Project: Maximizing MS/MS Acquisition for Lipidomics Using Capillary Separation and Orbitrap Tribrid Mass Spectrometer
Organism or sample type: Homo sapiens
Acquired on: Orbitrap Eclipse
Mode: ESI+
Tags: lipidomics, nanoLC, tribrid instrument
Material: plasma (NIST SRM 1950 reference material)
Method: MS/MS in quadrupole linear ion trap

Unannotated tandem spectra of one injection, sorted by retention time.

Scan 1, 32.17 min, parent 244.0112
54.9701 <100> 72.9420 <29> 84.9620 <5> 97.0221 <5> 112.0290 <9> 129.9200 <6> 132.0500 <4> 157.9630 <6> 159.9590 <24> 161.9600 <4> 170.1130 <6> 188.1270 <5> 216.0080 <19> 225.9251 <4>

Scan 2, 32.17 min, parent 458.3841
88.1051 <22> 121.1200 <20> 127.1290 <100> 133.0700 <18> 152.8601 <13> 181.0770 <54> 185.0140 <12> 199.0441 <33> 203.0871 <33> 263.2161 <11> 308.2680 <78> 315.2971 <20> 331.3011 <12> 440.3540 <12>

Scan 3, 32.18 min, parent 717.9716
184.0200 <40> 386.9440 <31> 400.8351 <42> 401.8380 <29> 428.7510 <96> 443.9140 <32> 470.7640 <66> 484.9670 <30> 485.8280 <92> 512.9271 <100> 521.7640 <23> 523.8300 <26> 580.8920 <44> 607.9791 <63>

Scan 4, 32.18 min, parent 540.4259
89.0320 <7> 95.1120 <7> 123.1340 <19> 133.0170 <10> 169.1260 <5> 202.0690 <6> 283.1021 <13> 284.1131 <6> 300.9280 <5> 301.2530 <5> 327.1360 <8> 335.2321 <5> 340.3080 <100> 504.4781 <5>

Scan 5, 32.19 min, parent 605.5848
67.0710 <5> 68.9871 <5> 83.0761 <6> 95.0831 <11> 97.1360 <5> 109.0591 <7> 121.0201 <5> 135.0800 <6> 225.1551 <7> 264.2730 <9> 299.2401 <90> 346.3600 <100> 570.5811 <80> 570.9850 <7>

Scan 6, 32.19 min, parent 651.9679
265.2720 <21> 300.3440 <22> 354.9841 <12> 355.7800 <17> 383.7100 <27> 399.9360 <14> 425.8120 <43> 467.7501 <44> 482.7910 <24> 509.9450 <53> 524.7111 <42> 552.0291 <100> 583.8981 <31> 634.0150 <15>

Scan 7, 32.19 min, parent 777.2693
184.0701 <50> 221.1040 <46> 223.1570 <76> 225.1140 <65> 225.9751 <40> 226.9680 <87> 239.1130 <65> 240.0460 <51> 241.0690 <100> 242.0711 <42> 297.1110 <44> 299.0970 <52> 301.0740 <65> 301.9991 <40>

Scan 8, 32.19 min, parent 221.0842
44.9460 <7> 56.9250 <5> 72.9951 <31> 74.0741 <5> 75.1101 <14> 91.0681 <31> 93.0151 <14> 121.0861 <6> 135.0600 <6> 148.9980 <100> 177.0281 <9> 181.0211 <5> 205.2641 <5> 209.0020 <17>

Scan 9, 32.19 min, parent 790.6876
184.0520 <100> 185.0600 <23> 186.0121 <11> 731.5570 <3>

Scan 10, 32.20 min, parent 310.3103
54.9510 <12> 56.9780 <24> 58.9960 <34> 68.9980 <12> 81.0140 <16> 95.0840 <16> 97.1180 <14> 101.0370 <54> 109.0521 <14> 111.0561 <20> 125.1380 <10> 137.0331 <8> 265.3040 <15> 310.3070 <100>

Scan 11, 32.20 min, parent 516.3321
85.0660 <10> 88.0561 <5> 102.1240 <100> 119.0200 <36> 123.0710 <3> 127.1330 <5> 135.1030 <4> 327.3371 <11> 355.0121 <8> 355.3580 <32> 415.3710 <4> 481.5471 <4> 498.3820 <6> 499.3990 <5>

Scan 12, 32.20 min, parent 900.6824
83.0850 <4> 86.0541 <16> 97.0750 <7> 111.0980 <4> 146.9550 <14> 184.1190 <45> 649.7890 <4> 657.4600 <4> 695.7061 <17> 717.6080 <46> 765.8251 <4> 841.6900 <100> 842.8561 <5> 900.6771 <44>
